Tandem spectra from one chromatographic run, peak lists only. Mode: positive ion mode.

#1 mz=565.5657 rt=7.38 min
mz=281.2825 int=0.25
mz=282.2661 int=0.93
mz=283.2694 int=0.23
mz=299.2937 int=0.30
mz=309.3145 int=0.22
mz=310.2997 int=1.00
mz=311.3026 int=0.24
mz=327.3268 int=0.25
mz=328.3296 int=0.05
mz=565.5661 int=0.08

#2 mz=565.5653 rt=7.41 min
mz=281.2830 int=0.17
mz=282.2668 int=1.00
mz=283.2697 int=0.21
mz=299.2929 int=0.23
mz=309.3149 int=0.14
mz=310.3001 int=0.79
mz=311.3042 int=0.20
mz=327.3266 int=0.23
mz=328.3285 int=0.05
mz=565.5651 int=0.07

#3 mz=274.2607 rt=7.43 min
mz=88.0467 int=0.12
mz=105.0438 int=0.08
mz=106.0583 int=0.14
mz=155.0633 int=0.05
mz=191.0650 int=0.06
mz=203.0661 int=0.06
mz=205.0820 int=0.08
mz=218.0921 int=0.07
mz=256.2470 int=0.13
mz=274.2598 int=1.00

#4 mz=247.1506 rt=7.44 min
mz=107.0313 int=0.17
mz=118.9447 int=0.07
mz=124.0616 int=1.00
mz=148.0638 int=0.23
mz=177.1140 int=0.05
mz=188.1277 int=0.06

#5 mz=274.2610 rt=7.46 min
mz=88.0463 int=0.09
mz=102.0636 int=0.08
mz=106.0590 int=0.05
mz=179.0662 int=0.05
mz=191.0657 int=0.10
mz=218.0904 int=0.13
mz=233.1175 int=0.11
mz=254.2369 int=0.08
mz=256.2486 int=0.15
mz=274.2602 int=1.00

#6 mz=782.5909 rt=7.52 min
mz=142.0977 int=0.10
mz=184.0543 int=1.00
mz=498.3889 int=0.09
mz=599.5081 int=0.10
mz=695.5195 int=0.77
mz=696.5295 int=0.53
mz=697.5402 int=0.17
mz=698.5391 int=0.11
mz=780.5626 int=0.08
mz=782.5931 int=0.73

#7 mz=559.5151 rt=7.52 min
mz=105.0431 int=0.03
mz=122.0719 int=0.03
mz=162.0291 int=0.06
mz=176.0474 int=0.05
mz=181.0656 int=0.05
mz=184.9618 int=0.04
mz=223.0754 int=0.04
mz=499.2731 int=0.08
mz=557.4890 int=0.23
mz=559.5153 int=1.00

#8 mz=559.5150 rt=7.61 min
mz=176.0404 int=0.04
mz=177.0676 int=0.04
mz=221.0585 int=0.03
mz=224.0862 int=0.03
mz=251.1151 int=0.03
mz=499.2679 int=0.03
mz=500.2704 int=0.03
mz=557.2807 int=0.03
mz=557.4851 int=0.16
mz=559.5156 int=1.00

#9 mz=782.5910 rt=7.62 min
mz=184.0533 int=1.00
mz=415.2809 int=0.08
mz=693.5135 int=0.11
mz=695.5262 int=0.74
mz=696.5293 int=0.35
mz=697.5215 int=0.11
mz=697.5554 int=0.11
mz=708.5594 int=0.11
mz=709.5515 int=0.09
mz=782.5893 int=0.67

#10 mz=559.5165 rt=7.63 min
mz=176.0444 int=0.04
mz=184.8671 int=0.02
mz=221.0970 int=0.03
mz=253.0868 int=0.02
mz=394.2787 int=0.02
mz=501.4613 int=0.04
mz=557.2768 int=0.02
mz=557.3925 int=0.02
mz=557.4866 int=0.18
mz=559.5153 int=1.00

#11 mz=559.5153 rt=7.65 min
mz=123.0199 int=0.03
mz=175.0143 int=0.02
mz=193.0626 int=0.02
mz=195.0774 int=0.04
mz=221.0921 int=0.02
mz=501.4594 int=0.07
mz=502.4708 int=0.03
mz=557.3051 int=0.02
mz=557.4858 int=0.17
mz=559.5132 int=1.00

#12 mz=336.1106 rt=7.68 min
mz=277.1288 int=0.07
mz=296.3235 int=0.08
mz=308.0826 int=0.09
mz=336.1093 int=1.00

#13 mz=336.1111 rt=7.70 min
mz=76.0431 int=0.05
mz=105.0392 int=0.06
mz=184.8688 int=0.05
mz=184.9538 int=0.05
mz=277.1258 int=0.05
mz=308.0779 int=0.12
mz=336.1098 int=1.00

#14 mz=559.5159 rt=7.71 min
mz=124.9933 int=0.03
mz=137.0334 int=0.04
mz=181.0659 int=0.03
mz=195.0789 int=0.05
mz=499.2728 int=0.04
mz=502.3553 int=0.03
mz=557.2970 int=0.03
mz=557.4349 int=0.03
mz=557.4895 int=0.16
mz=559.5170 int=1.00

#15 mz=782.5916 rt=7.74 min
mz=184.0544 int=1.00
mz=185.0590 int=0.06
mz=693.5030 int=0.07
mz=695.5260 int=0.87
mz=696.5247 int=0.44
mz=697.5366 int=0.20
mz=708.5527 int=0.11
mz=779.4931 int=0.07
mz=780.5789 int=0.07
mz=782.5946 int=0.67

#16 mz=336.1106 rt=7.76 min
mz=162.0269 int=0.06
mz=210.0336 int=0.05
mz=263.1095 int=0.07
mz=308.0773 int=0.07
mz=334.1831 int=0.07
mz=336.1109 int=1.00

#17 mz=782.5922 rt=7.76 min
mz=184.0547 int=0.71
mz=415.2757 int=0.08
mz=693.5063 int=0.08
mz=695.5231 int=1.00
mz=696.5261 int=0.50
mz=697.5351 int=0.22
mz=698.5430 int=0.06
mz=708.5594 int=0.17
mz=780.5676 int=0.06
mz=782.5950 int=0.59

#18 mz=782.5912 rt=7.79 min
mz=176.0451 int=0.08
mz=181.0623 int=0.09
mz=184.0538 int=0.65
mz=693.5174 int=0.09
mz=695.5232 int=1.00
mz=696.5260 int=0.43
mz=697.5362 int=0.18
mz=708.5522 int=0.14
mz=709.5609 int=0.09
mz=782.5945 int=0.73

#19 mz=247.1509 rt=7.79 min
mz=80.9162 int=0.06
mz=83.0289 int=0.12
mz=124.0614 int=1.00
mz=148.0641 int=0.31
mz=165.0918 int=0.08
mz=179.1338 int=0.07
mz=184.9578 int=0.06
mz=228.2179 int=0.06

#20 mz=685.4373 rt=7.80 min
mz=124.9933 int=0.04
mz=184.9615 int=0.05
mz=197.0589 int=0.05
mz=251.1083 int=0.03
mz=255.1143 int=0.04
mz=311.1383 int=0.04
mz=622.0301 int=0.07
mz=683.3698 int=0.06
mz=683.5695 int=0.06
mz=685.4389 int=1.00

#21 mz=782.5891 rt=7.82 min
mz=184.0541 int=0.81
mz=415.2745 int=0.10
mz=693.5099 int=0.09
mz=695.5219 int=1.00
mz=696.5291 int=0.57
mz=697.5345 int=0.17
mz=708.5573 int=0.15
mz=709.5588 int=0.15
mz=780.5755 int=0.09
mz=782.5928 int=0.82

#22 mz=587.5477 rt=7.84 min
mz=123.0175 int=0.02
mz=137.0322 int=0.01
mz=165.0681 int=0.01
mz=181.0656 int=0.02
mz=211.0828 int=0.02
mz=221.0959 int=0.01
mz=239.1085 int=0.01
mz=250.1052 int=0.02
mz=585.3247 int=0.01
mz=587.5473 int=1.00

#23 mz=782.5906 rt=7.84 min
mz=184.0538 int=0.63
mz=393.2894 int=0.05
mz=415.2744 int=0.06
mz=437.1912 int=0.11
mz=695.5231 int=1.00
mz=696.5289 int=0.43
mz=697.5379 int=0.19
mz=698.5401 int=0.06
mz=708.5499 int=0.12
mz=782.5930 int=0.69

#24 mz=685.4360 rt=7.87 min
mz=123.0165 int=0.06
mz=137.0338 int=0.05
mz=282.2739 int=0.08
mz=295.1034 int=0.06
mz=311.1387 int=0.05
mz=622.0301 int=0.12
mz=682.5391 int=0.05
mz=683.5731 int=0.08
mz=683.6287 int=0.05
mz=685.4396 int=1.00

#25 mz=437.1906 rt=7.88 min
mz=174.9777 int=0.06
mz=176.0417 int=0.06
mz=184.9605 int=0.06
mz=209.0582 int=0.07
mz=263.1508 int=0.06
mz=268.0839 int=0.06
mz=293.1196 int=0.06
mz=303.0965 int=0.06
mz=435.1956 int=0.16
mz=437.1872 int=1.00

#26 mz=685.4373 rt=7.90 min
mz=123.0173 int=0.06
mz=176.0456 int=0.11
mz=184.9631 int=0.04
mz=197.0613 int=0.04
mz=622.0261 int=0.05
mz=683.3477 int=0.07
mz=683.4110 int=0.09
mz=683.5479 int=0.05
mz=683.6281 int=0.07
mz=685.4354 int=1.00

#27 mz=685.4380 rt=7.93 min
mz=162.0302 int=0.04
mz=176.0443 int=0.08
mz=197.0582 int=0.05
mz=251.1119 int=0.04
mz=255.1074 int=0.05
mz=341.1473 int=0.04
mz=622.0284 int=0.06
mz=683.5543 int=0.10
mz=683.6390 int=0.06
mz=685.4346 int=1.00

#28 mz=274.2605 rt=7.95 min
mz=88.0469 int=0.08
mz=91.0249 int=0.09
mz=105.0412 int=0.09
mz=106.0588 int=0.11
mz=117.0421 int=0.06
mz=191.0664 int=0.12
mz=218.0894 int=0.07
mz=233.1174 int=0.07
mz=256.2477 int=0.21
mz=274.2604 int=1.00

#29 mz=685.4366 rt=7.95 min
mz=101.0441 int=0.03
mz=123.0154 int=0.04
mz=133.9925 int=0.04
mz=176.0486 int=0.05
mz=181.0648 int=0.04
mz=195.0782 int=0.05
mz=211.0816 int=0.03
mz=622.0203 int=0.03
mz=683.6279 int=0.07
mz=685.4357 int=1.00

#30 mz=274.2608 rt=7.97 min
mz=70.0326 int=0.05
mz=88.0457 int=0.10
mz=102.0646 int=0.06
mz=106.0584 int=0.14
mz=155.0626 int=0.05
mz=191.0664 int=0.07
mz=203.0685 int=0.04
mz=218.0955 int=0.06
mz=256.2469 int=0.23
mz=274.2602 int=1.00

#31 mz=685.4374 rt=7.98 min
mz=123.0156 int=0.05
mz=133.9959 int=0.05
mz=138.0471 int=0.03
mz=184.9573 int=0.03
mz=309.3224 int=0.03
mz=437.1811 int=0.04
mz=622.0320 int=0.07
mz=682.5568 int=0.03
mz=683.6325 int=0.13
mz=685.4361 int=1.00

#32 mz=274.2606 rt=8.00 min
mz=88.0465 int=0.14
mz=91.0245 int=0.10
mz=106.0595 int=0.16
mz=191.0673 int=0.10
mz=205.0830 int=0.11
mz=218.0905 int=0.05
mz=233.1130 int=0.06
mz=254.2311 int=0.06
mz=256.2497 int=0.23
mz=274.2603 int=1.00

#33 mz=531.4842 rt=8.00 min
mz=123.0149 int=0.03
mz=162.0260 int=0.05
mz=176.0467 int=0.05
mz=181.0667 int=0.03
mz=197.0612 int=0.04
mz=251.1097 int=0.04
mz=365.0890 int=0.06
mz=529.3807 int=0.04
mz=529.4552 int=0.05
mz=531.4835 int=1.00

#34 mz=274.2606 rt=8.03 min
mz=88.0455 int=0.11
mz=106.0592 int=0.13
mz=117.0434 int=0.05
mz=148.0632 int=0.05
mz=191.0666 int=0.06
mz=203.0669 int=0.06
mz=205.0830 int=0.07
mz=218.0909 int=0.05
mz=256.2489 int=0.27
mz=274.2610 int=1.00

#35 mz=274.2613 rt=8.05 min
mz=91.0241 int=0.07
mz=102.0666 int=0.05
mz=105.0418 int=0.07
mz=106.0583 int=0.08
mz=117.0423 int=0.05
mz=155.0624 int=0.05
mz=191.0682 int=0.06
mz=218.1003 int=0.05
mz=256.2503 int=0.18
mz=274.2611 int=1.00

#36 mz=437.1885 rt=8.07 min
mz=123.0179 int=0.12
mz=133.9965 int=0.07
mz=176.0460 int=0.16
mz=184.9601 int=0.07
mz=237.0906 int=0.08
mz=268.0862 int=0.09
mz=281.1261 int=0.05
mz=381.1861 int=0.05
mz=435.2038 int=0.08
mz=437.1876 int=1.00

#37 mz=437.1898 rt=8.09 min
mz=123.0146 int=0.11
mz=133.9925 int=0.07
mz=176.0439 int=0.08
mz=184.8707 int=0.08
mz=184.9620 int=0.07
mz=193.0658 int=0.09
mz=209.0599 int=0.07
mz=267.1067 int=0.10
mz=289.1690 int=0.08
mz=437.1888 int=1.00

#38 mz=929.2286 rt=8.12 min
mz=162.0311 int=0.02
mz=193.0609 int=0.02
mz=341.0001 int=0.03
mz=356.0571 int=0.05
mz=357.0566 int=0.02
mz=359.0180 int=0.03
mz=360.0290 int=0.02
mz=782.5955 int=0.05
mz=925.7999 int=0.03
mz=929.2300 int=1.00

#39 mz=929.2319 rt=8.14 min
mz=184.0571 int=0.05
mz=219.1283 int=0.06
mz=300.0509 int=0.07
mz=355.0550 int=0.05
mz=357.0645 int=0.06
mz=361.0144 int=0.07
mz=373.0926 int=0.05
mz=758.5879 int=0.14
mz=762.5234 int=0.05
mz=929.2272 int=1.00

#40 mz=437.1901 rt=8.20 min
mz=123.0157 int=0.07
mz=133.9919 int=0.06
mz=176.0455 int=0.11
mz=184.9614 int=0.09
mz=193.0608 int=0.07
mz=267.1106 int=0.06
mz=291.0726 int=0.06
mz=307.1431 int=0.07
mz=435.2002 int=0.06
mz=437.1878 int=1.00

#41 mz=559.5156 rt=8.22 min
mz=133.9987 int=0.04
mz=162.0286 int=0.02
mz=176.0479 int=0.03
mz=184.9607 int=0.05
mz=251.1088 int=0.02
mz=557.3861 int=0.02
mz=557.4169 int=0.03
mz=557.4505 int=0.03
mz=557.4908 int=0.04
mz=559.5157 int=1.00

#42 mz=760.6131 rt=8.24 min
mz=236.1340 int=0.13
mz=480.3671 int=0.10
mz=481.3662 int=0.05
mz=498.3759 int=0.50
mz=499.3797 int=0.14
mz=500.3894 int=0.05
mz=671.5234 int=0.17
mz=672.5264 int=0.08
mz=758.5955 int=0.12
mz=760.6105 int=1.00

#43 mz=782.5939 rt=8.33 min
mz=124.0611 int=0.05
mz=184.0531 int=0.15
mz=393.2946 int=0.06
mz=415.2740 int=0.08
mz=695.5239 int=1.00
mz=696.5313 int=0.46
mz=697.5388 int=0.15
mz=708.5532 int=0.17
mz=709.5598 int=0.08
mz=782.5935 int=0.76

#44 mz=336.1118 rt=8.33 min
mz=133.9927 int=0.11
mz=162.0254 int=0.06
mz=184.9579 int=0.06
mz=249.1329 int=0.07
mz=279.1394 int=0.08
mz=308.0821 int=0.08
mz=309.0719 int=0.05
mz=336.1114 int=1.00

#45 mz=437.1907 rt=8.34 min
mz=157.0624 int=0.07
mz=176.0444 int=0.14
mz=181.0640 int=0.06
mz=198.1156 int=0.07
mz=221.0997 int=0.07
mz=307.1385 int=0.06
mz=377.1822 int=0.09
mz=435.2341 int=0.07
mz=435.3055 int=0.07
mz=437.1877 int=1.00

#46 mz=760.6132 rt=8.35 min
mz=144.0785 int=0.04
mz=236.1349 int=0.14
mz=480.3639 int=0.11
mz=498.3767 int=0.48
mz=499.3791 int=0.17
mz=500.3882 int=0.06
mz=671.5258 int=0.24
mz=672.5270 int=0.09
mz=758.5968 int=0.13
mz=760.6130 int=1.00

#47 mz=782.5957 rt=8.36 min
mz=184.0533 int=0.18
mz=415.2804 int=0.04
mz=695.5244 int=1.00
mz=696.5297 int=0.45
mz=697.5332 int=0.18
mz=698.5391 int=0.04
mz=708.5682 int=0.10
mz=709.5605 int=0.04
mz=723.5190 int=0.04
mz=782.5961 int=0.61

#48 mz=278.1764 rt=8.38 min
mz=91.0248 int=0.61
mz=105.0423 int=0.81
mz=117.0437 int=0.93
mz=155.0632 int=0.32
mz=191.0655 int=1.00
mz=192.0727 int=0.24
mz=205.0847 int=0.53
mz=218.0921 int=0.82
mz=233.1164 int=0.94
mz=278.1754 int=0.52

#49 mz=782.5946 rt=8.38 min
mz=176.0449 int=0.06
mz=184.0533 int=0.22
mz=415.2726 int=0.07
mz=437.1917 int=0.06
mz=695.5236 int=1.00
mz=696.5297 int=0.50
mz=697.5330 int=0.19
mz=708.5612 int=0.17
mz=709.5554 int=0.07
mz=782.5931 int=0.93

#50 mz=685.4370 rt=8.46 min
mz=683.6357 int=0.01
mz=685.4369 int=1.00

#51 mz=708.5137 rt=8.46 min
mz=439.1985 int=0.14
mz=446.3395 int=0.18
mz=495.2630 int=0.89
mz=496.2645 int=0.27
mz=551.3273 int=1.00
mz=552.3300 int=0.36
mz=607.3898 int=0.97
mz=608.3956 int=0.57
mz=663.4558 int=0.78
mz=664.4556 int=0.43

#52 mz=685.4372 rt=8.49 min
mz=683.6293 int=0.01
mz=685.4368 int=1.00

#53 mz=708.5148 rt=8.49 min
mz=439.1990 int=0.10
mz=446.3413 int=0.10
mz=495.2617 int=0.70
mz=496.2654 int=0.24
mz=551.3270 int=0.90
mz=552.3286 int=0.41
mz=607.3898 int=1.00
mz=608.3914 int=0.40
mz=663.4534 int=0.70
mz=664.4578 int=0.36

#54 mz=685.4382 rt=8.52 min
mz=685.4378 int=1.00

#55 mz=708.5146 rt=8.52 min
mz=439.1975 int=0.14
mz=495.2631 int=0.77
mz=496.2656 int=0.27
mz=551.3267 int=0.94
mz=552.3310 int=0.36
mz=607.3889 int=1.00
mz=608.3934 int=0.39
mz=609.3959 int=0.08
mz=663.4550 int=0.76
mz=664.4605 int=0.31

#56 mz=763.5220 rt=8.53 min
mz=101.0430 int=0.65
mz=236.1335 int=0.15
mz=480.3639 int=0.11
mz=481.3687 int=0.03
mz=498.3758 int=0.47
mz=499.3802 int=0.18
mz=500.3793 int=0.04
mz=760.6130 int=1.00
mz=761.6149 int=0.59
mz=763.5297 int=0.03

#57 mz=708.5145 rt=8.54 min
mz=236.1340 int=0.13
mz=446.3415 int=0.13
mz=495.2628 int=0.82
mz=496.2672 int=0.30
mz=551.3273 int=1.00
mz=552.3311 int=0.36
mz=607.3912 int=0.83
mz=608.3961 int=0.34
mz=663.4557 int=0.58
mz=664.4585 int=0.34

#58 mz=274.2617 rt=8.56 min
mz=88.0467 int=0.04
mz=106.0583 int=0.06
mz=203.0662 int=0.04
mz=205.0808 int=0.05
mz=230.1243 int=0.04
mz=230.2285 int=0.08
mz=233.1141 int=0.07
mz=256.2487 int=0.21
mz=257.2549 int=0.04
mz=274.2594 int=1.00

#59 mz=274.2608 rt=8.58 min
mz=88.0451 int=0.11
mz=91.0252 int=0.07
mz=100.0458 int=0.05
mz=106.0577 int=0.17
mz=117.0465 int=0.06
mz=191.0658 int=0.09
mz=205.0830 int=0.06
mz=230.1223 int=0.05
mz=256.2487 int=0.31
mz=274.2613 int=1.00

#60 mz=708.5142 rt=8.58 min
mz=446.3439 int=0.53
mz=447.3436 int=0.35
mz=495.2612 int=0.90
mz=498.3757 int=0.31
mz=551.3284 int=1.00
mz=552.3302 int=0.57
mz=607.3921 int=0.89
mz=608.3973 int=0.44
mz=663.4557 int=0.83
mz=664.4523 int=0.36

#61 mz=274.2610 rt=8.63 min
mz=88.0454 int=0.10
mz=105.0424 int=0.07
mz=106.0596 int=0.06
mz=178.0572 int=0.05
mz=191.0685 int=0.04
mz=230.1214 int=0.05
mz=233.1182 int=0.04
mz=254.2332 int=0.08
mz=256.2499 int=0.13
mz=274.2607 int=1.00

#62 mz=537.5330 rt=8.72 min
mz=176.0464 int=0.03
mz=207.0836 int=0.02
mz=256.2490 int=0.01
mz=281.2810 int=0.18
mz=282.2661 int=1.00
mz=283.2698 int=0.21
mz=284.2737 int=0.02
mz=299.2940 int=0.21
mz=300.2945 int=0.03
mz=537.5320 int=0.04

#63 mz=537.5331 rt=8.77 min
mz=176.0455 int=0.08
mz=184.9605 int=0.03
mz=193.0651 int=0.02
mz=256.2482 int=0.05
mz=281.2823 int=0.20
mz=282.2666 int=1.00
mz=283.2698 int=0.24
mz=299.2934 int=0.19
mz=300.2965 int=0.04
mz=537.5329 int=0.03

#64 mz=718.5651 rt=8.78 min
mz=158.0589 int=0.30
mz=194.0828 int=0.60
mz=337.2696 int=0.21
mz=364.2754 int=1.00
mz=365.2790 int=0.17
mz=438.3155 int=0.29
mz=456.3260 int=0.67
mz=457.3266 int=0.31
mz=599.5020 int=0.17
mz=718.5641 int=0.42

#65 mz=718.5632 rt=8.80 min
mz=158.0610 int=0.30
mz=194.0845 int=0.62
mz=364.2742 int=1.00
mz=365.2791 int=0.28
mz=438.3168 int=0.27
mz=456.3286 int=1.00
mz=457.3328 int=0.40
mz=460.3656 int=0.19
mz=599.5007 int=0.25
mz=718.5609 int=0.48

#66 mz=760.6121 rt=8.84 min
mz=236.1338 int=0.10
mz=480.3628 int=0.11
mz=498.3749 int=0.59
mz=499.3792 int=0.18
mz=500.3835 int=0.09
mz=671.5243 int=0.35
mz=672.5264 int=0.18
mz=684.5513 int=0.06
mz=758.5919 int=0.21
mz=760.6121 int=1.00

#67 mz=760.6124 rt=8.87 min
mz=236.1328 int=0.16
mz=480.3645 int=0.07
mz=498.3756 int=0.52
mz=499.3825 int=0.16
mz=500.3860 int=0.07
mz=671.5236 int=0.40
mz=672.5284 int=0.12
mz=684.5568 int=0.05
mz=758.5955 int=0.20
mz=760.6129 int=1.00

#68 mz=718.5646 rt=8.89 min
mz=158.0598 int=0.31
mz=176.0461 int=0.17
mz=194.0839 int=0.44
mz=364.2758 int=1.00
mz=365.2836 int=0.15
mz=438.3176 int=0.16
mz=456.3292 int=0.84
mz=457.3379 int=0.15
mz=599.5107 int=0.19
mz=718.5593 int=0.44

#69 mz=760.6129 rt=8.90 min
mz=236.1323 int=0.14
mz=480.3642 int=0.10
mz=498.3758 int=0.57
mz=499.3784 int=0.21
mz=670.5158 int=0.05
mz=671.5244 int=0.32
mz=672.5312 int=0.13
mz=684.5573 int=0.07
mz=758.5943 int=0.24
mz=760.6111 int=1.00

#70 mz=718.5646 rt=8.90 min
mz=158.0583 int=0.35
mz=176.0708 int=0.28
mz=194.0834 int=0.56
mz=364.2777 int=1.00
mz=365.2815 int=0.25
mz=438.3195 int=0.33
mz=456.3281 int=0.93
mz=457.3304 int=0.27
mz=716.5441 int=0.26
mz=718.5662 int=0.52

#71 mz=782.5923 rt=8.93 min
mz=184.0536 int=0.08
mz=415.2817 int=0.08
mz=695.5242 int=1.00
mz=696.5276 int=0.51
mz=697.5306 int=0.15
mz=698.5374 int=0.07
mz=708.5565 int=0.15
mz=709.5549 int=0.06
mz=739.4195 int=0.04
mz=782.5916 int=0.68

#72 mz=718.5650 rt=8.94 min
mz=158.0589 int=0.28
mz=194.0845 int=0.45
mz=337.2651 int=0.19
mz=364.2794 int=1.00
mz=365.2837 int=0.32
mz=438.3130 int=0.20
mz=456.3249 int=0.62
mz=457.3347 int=0.19
mz=599.4990 int=0.22
mz=718.5636 int=0.55

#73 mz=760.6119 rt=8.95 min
mz=101.0435 int=0.06
mz=236.1344 int=0.14
mz=480.3620 int=0.10
mz=498.3757 int=0.55
mz=499.3786 int=0.13
mz=500.3902 int=0.07
mz=671.5234 int=0.36
mz=672.5305 int=0.14
mz=758.5939 int=0.17
mz=760.6119 int=1.00

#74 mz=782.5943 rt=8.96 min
mz=176.0457 int=0.05
mz=184.0514 int=0.12
mz=415.2820 int=0.09
mz=695.5238 int=1.00
mz=696.5285 int=0.55
mz=697.5339 int=0.16
mz=698.5397 int=0.05
mz=708.5552 int=0.13
mz=709.5601 int=0.10
mz=782.5942 int=0.66

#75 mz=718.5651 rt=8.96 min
mz=158.0575 int=0.36
mz=194.0825 int=0.35
mz=364.2755 int=1.00
mz=365.2787 int=0.25
mz=438.3116 int=0.20
mz=456.3275 int=0.93
mz=457.3349 int=0.29
mz=461.1944 int=0.20
mz=599.5033 int=0.18
mz=718.5609 int=0.43

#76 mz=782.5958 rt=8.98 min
mz=176.0472 int=0.07
mz=184.0544 int=0.08
mz=417.2921 int=0.07
mz=695.5239 int=1.00
mz=696.5306 int=0.54
mz=697.5347 int=0.18
mz=708.5517 int=0.15
mz=709.5571 int=0.08
mz=739.4319 int=0.07
mz=782.5937 int=0.76

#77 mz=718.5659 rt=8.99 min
mz=148.0744 int=0.16
mz=158.0594 int=0.35
mz=194.0840 int=0.47
mz=364.2751 int=1.00
mz=365.2795 int=0.29
mz=456.3256 int=0.80
mz=457.3312 int=0.23
mz=461.2068 int=0.17
mz=599.5069 int=0.22
mz=718.5600 int=0.42

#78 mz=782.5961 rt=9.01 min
mz=184.0549 int=0.16
mz=415.2721 int=0.09
mz=695.5234 int=1.00
mz=696.5286 int=0.58
mz=697.5363 int=0.22
mz=698.5457 int=0.04
mz=708.5587 int=0.18
mz=709.5598 int=0.09
mz=739.4327 int=0.05
mz=782.5948 int=0.74

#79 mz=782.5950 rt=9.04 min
mz=184.0546 int=0.16
mz=415.2733 int=0.05
mz=695.5252 int=1.00
mz=696.5284 int=0.42
mz=697.5345 int=0.13
mz=708.5563 int=0.14
mz=709.5560 int=0.06
mz=724.5154 int=0.06
mz=739.4213 int=0.07
mz=782.5919 int=0.74

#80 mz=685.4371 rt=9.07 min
mz=123.0169 int=0.03
mz=162.0262 int=0.03
mz=176.0464 int=0.10
mz=209.0609 int=0.03
mz=226.9367 int=0.03
mz=311.1407 int=0.03
mz=341.2056 int=0.03
mz=683.3086 int=0.02
mz=683.6255 int=0.03
mz=685.4384 int=1.00

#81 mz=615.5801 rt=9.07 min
mz=121.0378 int=0.02
mz=176.0472 int=0.04
mz=181.0667 int=0.01
mz=255.1053 int=0.02
mz=261.1337 int=0.01
mz=312.0315 int=0.01
mz=357.1927 int=0.02
mz=613.3435 int=0.02
mz=613.5452 int=0.02
mz=615.5801 int=1.00

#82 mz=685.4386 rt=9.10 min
mz=133.9972 int=0.03
mz=162.0320 int=0.03
mz=176.0444 int=0.07
mz=184.9621 int=0.03
mz=187.0163 int=0.03
mz=226.9384 int=0.04
mz=683.2651 int=0.03
mz=683.5665 int=0.03
mz=683.6462 int=0.04
mz=685.4400 int=1.00

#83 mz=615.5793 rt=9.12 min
mz=162.0271 int=0.02
mz=174.9768 int=0.01
mz=176.0467 int=0.04
mz=184.9599 int=0.01
mz=216.9061 int=0.01
mz=237.0936 int=0.01
mz=311.1479 int=0.01
mz=341.1973 int=0.01
mz=613.3427 int=0.02
mz=615.5793 int=1.00

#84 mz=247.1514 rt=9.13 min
mz=107.0350 int=0.12
mz=124.0613 int=1.00
mz=125.0655 int=0.05
mz=135.9449 int=0.07
mz=148.0639 int=0.15
mz=165.0911 int=0.11
mz=189.0868 int=0.05
mz=228.2186 int=0.05

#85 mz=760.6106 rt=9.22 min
mz=236.1334 int=0.15
mz=480.3640 int=0.10
mz=498.3757 int=0.57
mz=499.3788 int=0.16
mz=500.3893 int=0.05
mz=575.5024 int=0.06
mz=671.5223 int=0.17
mz=672.5270 int=0.07
mz=758.5942 int=0.12
mz=760.6111 int=1.00

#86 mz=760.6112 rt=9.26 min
mz=226.9338 int=0.05
mz=236.1338 int=0.12
mz=480.3647 int=0.08
mz=498.3761 int=0.42
mz=499.3790 int=0.16
mz=575.5024 int=0.06
mz=671.5212 int=0.19
mz=672.5277 int=0.08
mz=758.5913 int=0.15
mz=760.6110 int=1.00

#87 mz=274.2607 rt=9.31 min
mz=70.0326 int=0.02
mz=88.0462 int=0.08
mz=102.0644 int=0.02
mz=106.0588 int=0.05
mz=230.1221 int=0.03
mz=230.2292 int=0.02
mz=256.2477 int=0.22
mz=257.2533 int=0.05
mz=272.2449 int=0.02
mz=274.2603 int=1.00

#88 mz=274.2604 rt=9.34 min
mz=88.0451 int=0.04
mz=102.0647 int=0.05
mz=106.0603 int=0.06
mz=191.0657 int=0.06
mz=204.0758 int=0.04
mz=230.1238 int=0.04
mz=230.2327 int=0.04
mz=254.2366 int=0.07
mz=256.2481 int=0.17
mz=274.2610 int=1.00

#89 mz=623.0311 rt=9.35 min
mz=351.9510 int=0.08
mz=393.9638 int=0.12
mz=413.9730 int=0.11
mz=415.9661 int=0.11
mz=455.9831 int=0.13
mz=475.9920 int=0.16
mz=477.9849 int=0.33
mz=540.0042 int=0.79
mz=558.0156 int=0.27
mz=623.0311 int=1.00

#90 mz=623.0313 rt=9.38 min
mz=331.9428 int=0.10
mz=393.9622 int=0.16
mz=413.9698 int=0.08
mz=415.9638 int=0.11
mz=455.9820 int=0.12
mz=475.9914 int=0.16
mz=477.9838 int=0.36
mz=540.0038 int=0.87
mz=558.0136 int=0.29
mz=623.0322 int=1.00

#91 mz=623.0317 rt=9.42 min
mz=393.9658 int=0.14
mz=413.9715 int=0.09
mz=415.9646 int=0.10
mz=455.9838 int=0.15
mz=475.9899 int=0.21
mz=477.9846 int=0.30
mz=540.0036 int=0.90
mz=541.0031 int=0.10
mz=558.0142 int=0.24
mz=623.0328 int=1.00

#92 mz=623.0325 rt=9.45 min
mz=393.9632 int=0.18
mz=413.9713 int=0.11
mz=415.9658 int=0.12
mz=455.9818 int=0.13
mz=475.9901 int=0.17
mz=477.9854 int=0.27
mz=540.0032 int=0.77
mz=541.0052 int=0.11
mz=558.0130 int=0.22
mz=623.0314 int=1.00

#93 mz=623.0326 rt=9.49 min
mz=331.9461 int=0.10
mz=393.9617 int=0.16
mz=413.9699 int=0.12
mz=415.9662 int=0.12
mz=455.9839 int=0.16
mz=475.9887 int=0.17
mz=477.9868 int=0.35
mz=540.0035 int=0.91
mz=558.0157 int=0.30
mz=623.0322 int=1.00

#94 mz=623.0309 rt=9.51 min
mz=331.9435 int=0.11
mz=393.9635 int=0.20
mz=415.9669 int=0.09
mz=455.9828 int=0.19
mz=475.9887 int=0.18
mz=477.9853 int=0.33
mz=540.0038 int=0.89
mz=541.0079 int=0.10
mz=558.0150 int=0.24
mz=623.0316 int=1.00

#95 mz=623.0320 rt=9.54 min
mz=331.9416 int=0.08
mz=393.9630 int=0.15
mz=413.9700 int=0.10
mz=415.9646 int=0.11
mz=455.9811 int=0.14
mz=475.9896 int=0.15
mz=477.9856 int=0.30
mz=540.0028 int=0.71
mz=558.0135 int=0.26
mz=623.0309 int=1.00

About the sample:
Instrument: impact HD
Sample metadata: run type: pooled QC
Data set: Mount Pisgah Mushrooms 2019 Samples
Repository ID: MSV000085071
